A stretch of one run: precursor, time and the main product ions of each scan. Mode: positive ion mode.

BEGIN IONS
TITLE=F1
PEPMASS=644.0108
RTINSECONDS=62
159.0856 7
254.9301 5
455.9757 5
517.9745 4
518.0120 5
542.0126 4
582.0311 8
602.0250 61
603.0247 7
622.0364 8
637.9879 5
639.8529 4
639.9501 5
644.0089 100
END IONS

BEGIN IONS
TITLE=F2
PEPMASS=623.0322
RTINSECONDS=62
289.9433 5
331.9539 10
351.9600 7
393.9699 17
413.9764 10
415.9712 11
455.9879 19
457.9824 5
475.9927 22
477.9892 35
540.0060 89
541.0086 11
558.0161 31
623.0317 100
END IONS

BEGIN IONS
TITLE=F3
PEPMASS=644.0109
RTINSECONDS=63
331.9620 7
455.9862 8
518.0099 12
521.7526 8
538.0229 7
539.9974 16
541.9903 9
582.0145 13
599.9882 7
602.0197 98
603.0237 30
617.9668 7
619.9763 10
644.0065 100
END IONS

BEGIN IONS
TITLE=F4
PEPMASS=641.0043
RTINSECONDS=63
427.1187 3
481.9702 3
506.0329 3
517.9941 4
519.9955 4
539.4315 4
540.0078 10
601.9609 9
602.0198 100
602.2932 3
603.0221 22
604.0503 3
637.9746 4
641.0073 21
END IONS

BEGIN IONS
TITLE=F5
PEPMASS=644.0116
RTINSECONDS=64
118.0016 4
371.9627 5
455.9854 5
521.9994 7
538.0125 9
539.9996 9
562.0042 8
582.0150 10
602.0256 56
603.0238 14
617.9801 5
637.9761 5
639.9742 7
644.0097 100
END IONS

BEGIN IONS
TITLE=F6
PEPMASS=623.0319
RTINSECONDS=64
289.9418 6
331.9535 9
351.9596 8
393.9699 20
413.9765 13
415.9719 14
455.9880 17
457.9843 6
475.9930 23
477.9885 37
540.0059 97
541.0085 11
558.0165 33
623.0329 100
END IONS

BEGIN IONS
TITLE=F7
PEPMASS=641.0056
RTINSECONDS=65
348.9887 4
415.9848 4
416.9568 3
456.0211 3
518.0051 3
527.9910 3
540.0049 8
562.0145 4
582.0074 10
583.0132 4
602.0220 100
603.0305 12
637.9947 3
640.9997 4
END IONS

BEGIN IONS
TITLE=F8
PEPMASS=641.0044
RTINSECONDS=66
314.9575 3
349.9605 3
477.9861 3
517.9954 7
520.0168 5
540.0066 4
542.0125 4
562.0169 4
582.0239 5
601.8141 3
602.0232 100
603.0201 9
604.0506 4
641.0090 10
END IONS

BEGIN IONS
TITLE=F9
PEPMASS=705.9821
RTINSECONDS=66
123.9953 5
392.0933 6
517.9972 6
582.0113 22
602.0202 58
603.0204 16
622.0205 14
644.0049 99
645.0178 22
657.9761 11
678.0012 8
685.9813 11
697.9995 6
705.9865 100
END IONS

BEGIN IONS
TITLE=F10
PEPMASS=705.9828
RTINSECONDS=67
130.0175 5
133.9832 6
455.9845 7
538.0120 5
582.0132 11
602.0234 66
603.0231 8
622.0226 15
637.9713 5
644.0118 100
645.0173 18
685.9711 7
703.9739 5
705.9753 70
END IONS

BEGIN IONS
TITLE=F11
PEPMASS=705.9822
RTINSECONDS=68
168.0186 6
518.0088 15
537.1665 6
581.9197 6
582.0192 23
602.0223 94
603.0352 18
622.0308 13
644.0119 100
645.0101 9
677.9940 7
685.9474 7
686.0051 11
705.9825 85
END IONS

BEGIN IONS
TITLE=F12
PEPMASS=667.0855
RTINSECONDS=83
123.9976 3
193.0344 3
352.9210 3
475.9831 3
476.0082 3
478.0008 6
532.8467 3
540.0015 5
558.0221 6
601.9796 4
602.0237 10
622.0283 100
623.0344 21
624.0399 4
END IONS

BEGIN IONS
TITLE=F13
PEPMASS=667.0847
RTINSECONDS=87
331.9454 2
415.9737 3
477.9890 6
478.9556 2
520.0001 3
540.0117 11
542.0052 2
558.9985 2
602.0192 6
622.0270 100
623.0336 11
624.0345 2
END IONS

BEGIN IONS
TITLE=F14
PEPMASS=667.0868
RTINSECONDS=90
156.9942 2
286.9176 2
351.9689 2
386.3322 2
455.9953 2
477.9920 5
496.2944 2
540.0172 11
558.0065 5
602.0267 7
621.9266 3
622.0311 100
623.0323 15
624.0459 2
END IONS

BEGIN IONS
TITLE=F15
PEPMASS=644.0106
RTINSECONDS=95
393.9625 6
518.0141 6
539.0148 5
542.0190 6
557.9521 6
582.0204 15
602.0250 71
603.0192 16
604.0497 7
617.9702 8
638.0013 7
639.9712 5
640.9991 6
644.0053 100
END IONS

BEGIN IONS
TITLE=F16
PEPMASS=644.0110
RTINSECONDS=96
455.9800 7
518.0016 6
522.9946 6
537.9973 5
541.9946 7
582.0124 9
602.0222 82
603.0277 6
604.0232 5
619.9596 12
637.9954 7
639.9531 5
641.0043 5
644.0078 100
END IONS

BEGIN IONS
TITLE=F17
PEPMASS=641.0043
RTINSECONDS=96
320.9680 3
499.9965 3
518.0023 3
540.0010 5
582.0244 10
601.9494 3
602.0238 100
602.9420 3
603.0263 16
603.1002 4
617.9627 4
622.0308 3
631.0040 5
641.0048 16
END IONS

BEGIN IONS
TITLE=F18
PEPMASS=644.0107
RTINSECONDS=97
373.9700 7
393.9680 8
455.9995 7
518.0107 11
538.0106 9
540.0049 11
562.0186 7
582.0162 18
602.0229 78
603.0290 26
604.0317 7
622.0303 7
637.9788 7
644.0115 100
END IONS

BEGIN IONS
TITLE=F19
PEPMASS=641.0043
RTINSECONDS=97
517.9998 5
518.0269 6
520.0029 3
538.0128 3
540.0082 7
542.0065 4
581.9980 5
596.2570 3
602.0230 100
603.0280 18
604.0350 6
622.0312 4
637.9856 4
641.0005 20
END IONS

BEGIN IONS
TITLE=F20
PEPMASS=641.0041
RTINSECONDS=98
300.9680 3
455.9851 6
477.9854 3
518.0049 4
540.0056 6
582.0145 5
601.9465 5
602.0219 100
603.0291 10
604.0212 4
617.9586 3
622.0249 6
637.9771 4
641.0070 13
END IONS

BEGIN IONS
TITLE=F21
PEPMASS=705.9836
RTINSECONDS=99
310.9875 6
472.9050 6
476.9241 7
539.9999 6
582.0254 11
583.0129 8
602.0256 79
603.0314 8
637.9745 9
644.0152 100
645.0119 16
685.9789 22
703.9871 10
705.9865 93
END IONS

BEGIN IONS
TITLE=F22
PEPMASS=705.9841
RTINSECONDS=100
354.0200 5
511.9465 6
521.9987 5
537.0814 5
582.0234 15
602.0224 76
603.0220 5
622.0269 9
637.9679 8
644.0099 100
645.0091 19
677.9799 5
685.9711 8
705.9816 56
END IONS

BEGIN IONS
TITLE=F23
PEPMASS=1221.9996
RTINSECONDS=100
217.0827 5
357.2244 5
585.1618 6
622.0206 8
644.0128 14
893.8215 6
998.8278 6
1221.9996 100
END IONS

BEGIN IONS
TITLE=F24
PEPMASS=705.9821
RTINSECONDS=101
248.9394 7
517.9999 8
520.0059 6
531.9313 6
540.0038 13
602.0245 89
603.0230 9
622.0286 28
637.9680 8
644.0089 100
645.0140 31
685.9701 24
686.9652 11
705.9771 67
END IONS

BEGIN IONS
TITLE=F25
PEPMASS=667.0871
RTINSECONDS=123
248.9829 3
335.1685 3
351.9643 3
353.9630 3
393.9674 3
455.9871 3
540.0067 14
558.0168 4
602.0246 10
621.8394 3
621.8986 3
622.0289 100
622.9530 3
623.0280 15
END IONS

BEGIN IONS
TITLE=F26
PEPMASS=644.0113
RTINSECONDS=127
143.9995 5
265.9430 5
455.9833 12
475.9897 5
477.9610 5
517.9964 10
538.0173 5
540.0154 7
582.0248 21
599.9646 7
602.0223 100
603.0259 17
619.9636 6
644.0119 91
END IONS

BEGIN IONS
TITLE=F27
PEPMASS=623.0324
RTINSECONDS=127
289.9428 7
331.9529 11
351.9594 8
393.9705 21
413.9772 15
415.9721 13
455.9866 20
457.9848 7
475.9930 22
477.9887 41
540.0054 100
541.0101 11
558.0166 32
623.0312 100
END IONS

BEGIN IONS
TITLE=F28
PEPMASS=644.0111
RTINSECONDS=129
167.0298 5
350.9383 5
359.2640 5
391.9702 5
518.0129 13
521.9786 5
538.0157 5
540.0037 5
582.0275 10
602.0224 92
603.0327 25
619.9694 7
639.9668 7
644.0145 100
END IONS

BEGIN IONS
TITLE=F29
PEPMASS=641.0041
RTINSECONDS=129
331.2095 4
347.3092 3
371.9659 7
393.9685 5
456.0032 3
477.9873 5
540.0080 7
542.0146 3
562.0238 3
582.0253 6
601.8516 3
602.0233 100
603.0225 17
604.0168 3
END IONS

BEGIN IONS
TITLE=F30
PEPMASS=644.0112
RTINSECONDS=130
393.9718 11
455.9838 5
456.9850 5
521.0102 6
538.0118 11
540.0046 6
562.0070 9
582.0173 12
602.0269 100
603.0283 17
617.9603 10
637.9575 7
639.9644 10
644.0128 78
END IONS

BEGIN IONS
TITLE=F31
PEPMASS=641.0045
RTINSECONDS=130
334.1542 3
356.1934 3
388.8934 3
477.9917 3
517.9985 5
518.9999 5
538.0175 5
542.0042 6
582.0103 8
602.0219 100
603.0255 12
622.0456 5
637.9859 7
641.0031 14
END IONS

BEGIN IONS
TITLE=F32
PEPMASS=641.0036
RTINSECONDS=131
125.9921 3
249.1106 3
311.9903 3
313.2105 2
518.0076 3
582.0182 12
582.8240 3
601.9548 3
602.0229 100
602.9623 3
603.0203 15
622.0413 3
637.9180 3
641.0067 9
END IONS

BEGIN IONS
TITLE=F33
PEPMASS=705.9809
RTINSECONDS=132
320.2694 5
351.1179 4
365.9801 5
455.9975 5
582.0123 22
602.0226 71
603.0351 8
622.0264 5
644.0118 100
645.0085 20
659.9909 5
685.9719 15
704.0010 4
705.9897 63
END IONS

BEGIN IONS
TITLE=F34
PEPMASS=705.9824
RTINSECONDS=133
413.9704 4
435.9822 3
582.0137 7
599.9802 4
602.0239 28
603.0413 6
622.0293 7
644.0125 100
645.0195 16
665.9694 4
678.0081 4
685.9810 24
689.9844 3
705.9823 53
END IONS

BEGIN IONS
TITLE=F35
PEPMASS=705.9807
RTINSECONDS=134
222.0175 6
301.1464 6
582.0357 12
601.9585 6
602.0244 76
604.0316 7
621.9666 9
622.0155 7
644.0129 100
645.0183 17
646.0217 6
685.9946 7
687.0112 7
705.9853 75
END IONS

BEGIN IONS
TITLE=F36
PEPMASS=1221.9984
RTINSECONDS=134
251.1443 5
295.1559 7
337.2202 5
531.7752 5
540.7205 6
619.0348 6
622.0323 9
631.8214 7
644.0024 15
645.0135 10
666.9386 6
1221.9961 100
END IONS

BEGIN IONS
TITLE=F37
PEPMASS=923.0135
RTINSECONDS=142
146.0709 4
215.9319 3
300.9903 2
301.0713 100
302.0740 18
303.0761 5
558.0634 3
562.4696 3
618.9036 2
622.0131 4
644.0167 16
683.8742 2
819.0625 3
923.0250 18
END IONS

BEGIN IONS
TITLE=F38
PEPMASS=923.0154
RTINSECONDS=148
195.0114 3
214.1258 3
251.1321 3
298.9207 3
301.0725 100
301.2099 3
302.0710 40
303.0816 3
622.0394 4
644.0170 5
645.0263 3
869.7336 3
923.0090 18
END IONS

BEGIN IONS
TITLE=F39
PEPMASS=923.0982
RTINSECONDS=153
146.0685 2
226.0323 3
301.0721 100
302.0750 18
303.0663 6
END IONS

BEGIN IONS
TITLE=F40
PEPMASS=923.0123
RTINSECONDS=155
261.0630 4
278.8755 4
301.0723 100
301.1495 3
302.0694 9
303.0709 4
305.1424 4
333.1997 4
536.2107 3
597.9759 4
608.7532 4
644.0000 11
713.9614 3
923.0098 38
END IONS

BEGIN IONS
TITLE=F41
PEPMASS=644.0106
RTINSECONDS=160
270.9768 4
287.9451 4
329.9625 6
393.9903 4
415.9610 5
517.9959 8
538.0123 9
562.0084 6
582.0148 12
602.0244 100
603.0307 17
637.9825 8
639.9771 6
644.0150 67
END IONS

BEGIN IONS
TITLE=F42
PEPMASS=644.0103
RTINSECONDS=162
204.9727 9
310.9893 10
455.9842 9
518.0004 12
539.9924 11
541.9824 8
562.0076 15
582.0157 18
602.0258 100
603.0276 13
637.9796 8
639.9781 10
640.9926 13
644.0101 76
END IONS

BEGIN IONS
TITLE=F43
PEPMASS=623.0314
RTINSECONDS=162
289.9419 6
331.9522 9
351.9585 7
393.9695 21
413.9756 13
415.9721 12
455.9864 18
457.9825 5
475.9931 19
477.9878 34
540.0050 91
541.0083 12
558.0151 29
623.0314 100
END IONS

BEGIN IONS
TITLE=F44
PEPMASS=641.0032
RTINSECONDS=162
393.9743 4
411.9750 3
455.9784 4
517.9994 8
519.9987 3
540.0036 7
542.0050 4
582.0169 9
602.0258 100
603.0283 13
603.3707 3
622.0291 3
637.9792 5
640.9962 17
END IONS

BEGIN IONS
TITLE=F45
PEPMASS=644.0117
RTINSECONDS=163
337.2032 5
455.9911 7
518.0048 18
520.0102 8
521.9964 7
562.0143 10
582.0198 13
601.9303 5
602.0220 100
603.0321 16
604.0284 9
637.9626 8
641.9685 6
644.0146 55
END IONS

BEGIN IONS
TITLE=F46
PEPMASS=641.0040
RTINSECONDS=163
188.0061 3
455.9886 5
457.9933 4
518.0064 5
540.0067 6
562.0169 4
582.0099 8
602.0218 100
603.0258 9
604.0174 3
622.0255 4
630.9302 3
631.4847 3
641.0034 12
END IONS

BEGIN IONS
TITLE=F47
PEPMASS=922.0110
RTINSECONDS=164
301.1174 3
303.1164 4
412.0098 4
605.7703 5
622.0190 11
859.2947 4
887.1190 4
922.0182 100
END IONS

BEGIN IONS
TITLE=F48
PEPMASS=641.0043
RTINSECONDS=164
455.9890 2
477.9997 2
518.0100 4
538.0179 2
539.9535 2
540.0020 4
562.0059 3
582.0168 6
602.0240 100
603.0277 12
604.0269 6
637.9904 5
641.0086 8
END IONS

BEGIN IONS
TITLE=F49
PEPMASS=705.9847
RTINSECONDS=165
170.9985 5
209.0374 5
243.0345 7
520.0030 7
582.0167 8
602.0171 46
603.0340 6
622.0074 8
622.0446 7
640.9724 6
644.0142 100
645.0141 13
685.9829 7
705.9824 44
END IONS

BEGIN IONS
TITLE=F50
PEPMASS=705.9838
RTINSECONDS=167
424.2872 5
517.9977 8
542.0062 9
582.0175 12
602.0195 65
603.0244 6
622.0276 13
644.0118 100
645.0191 10
646.0126 6
657.9869 8
685.9650 9
685.9912 9
705.9758 48
END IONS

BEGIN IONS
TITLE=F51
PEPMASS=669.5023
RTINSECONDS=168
165.9572 6
222.0840 6
406.2544 7
477.9911 12
539.9967 7
558.0098 6
602.0226 45
603.0201 8
621.9739 13
622.0237 100
623.0248 9
624.0518 7
641.0099 16
659.9944 7
END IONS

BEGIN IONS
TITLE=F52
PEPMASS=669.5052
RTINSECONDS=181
278.1269 5
337.2120 8
348.0112 6
457.9662 5
477.9697 6
535.4964 6
558.0513 5
602.0241 32
621.9417 6
622.0265 100
623.0364 14
640.9995 6
641.0273 8
641.9814 5
END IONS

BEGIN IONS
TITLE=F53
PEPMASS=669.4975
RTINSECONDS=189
125.9854 7
268.9785 9
414.9557 6
436.8097 7
510.8445 7
540.0076 18
558.0280 8
582.0230 11
602.0343 32
603.0302 7
622.0319 100
623.0311 20
641.4862 6
657.9844 9
END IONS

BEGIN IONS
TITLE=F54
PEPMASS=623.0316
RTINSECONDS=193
289.9428 7
331.9531 12
351.9591 9
393.9703 24
413.9771 15
415.9727 14
455.9866 22
457.9832 7
475.9926 25
477.9893 39
540.0061 100
541.0090 11
558.0168 37
623.0327 96
END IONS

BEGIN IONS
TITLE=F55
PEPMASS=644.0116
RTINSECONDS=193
393.9781 6
435.9809 8
475.9918 5
479.0016 9
518.0038 7
522.0083 5
540.0185 10
541.9923 8
582.0058 14
602.0219 100
603.0237 20
604.0265 7
639.9653 10
644.0084 59
END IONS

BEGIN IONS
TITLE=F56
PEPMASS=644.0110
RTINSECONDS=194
274.9294 8
332.2095 5
332.9321 6
455.9777 6
518.0079 17
521.9849 6
540.0174 11
562.0104 7
582.0225 24
582.9963 6
602.0226 100
603.0201 21
617.9598 7
644.0146 90
END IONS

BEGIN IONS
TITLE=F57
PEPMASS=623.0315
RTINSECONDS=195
289.9415 7
331.9539 11
351.9608 9
393.9703 23
413.9767 15
415.9718 14
455.9867 18
457.9816 6
475.9932 23
477.9895 42
540.0059 97
541.0089 12
558.0167 36
623.0321 100
END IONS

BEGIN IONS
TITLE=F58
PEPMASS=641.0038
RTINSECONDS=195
393.9638 5
477.9892 2
518.0117 6
540.0067 8
562.0101 4
582.0200 3
602.0215 100
602.9470 3
603.0396 12
604.0386 3
617.9926 3
622.0278 3
637.9786 5
641.0028 15
END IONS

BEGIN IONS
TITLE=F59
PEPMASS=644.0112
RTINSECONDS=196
206.9665 6
435.9914 6
455.9869 11
517.9969 11
538.0140 7
582.0146 17
583.0266 6
602.0248 100
603.0231 25
604.0255 6
619.9651 6
637.9747 9
639.9698 10
644.0115 68
END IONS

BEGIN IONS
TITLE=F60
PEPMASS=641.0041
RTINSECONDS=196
274.9327 3
288.9838 2
303.2158 3
456.9846 3
503.0242 3
517.9991 2
540.0074 8
582.0188 5
602.0210 100
603.0293 10
604.0002 3
604.0450 4
619.9744 3
641.0048 12
END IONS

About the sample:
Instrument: maXis
Study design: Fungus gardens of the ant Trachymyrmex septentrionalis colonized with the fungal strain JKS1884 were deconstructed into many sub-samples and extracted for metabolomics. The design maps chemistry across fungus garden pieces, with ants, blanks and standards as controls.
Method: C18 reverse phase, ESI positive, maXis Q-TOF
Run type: blank
Study: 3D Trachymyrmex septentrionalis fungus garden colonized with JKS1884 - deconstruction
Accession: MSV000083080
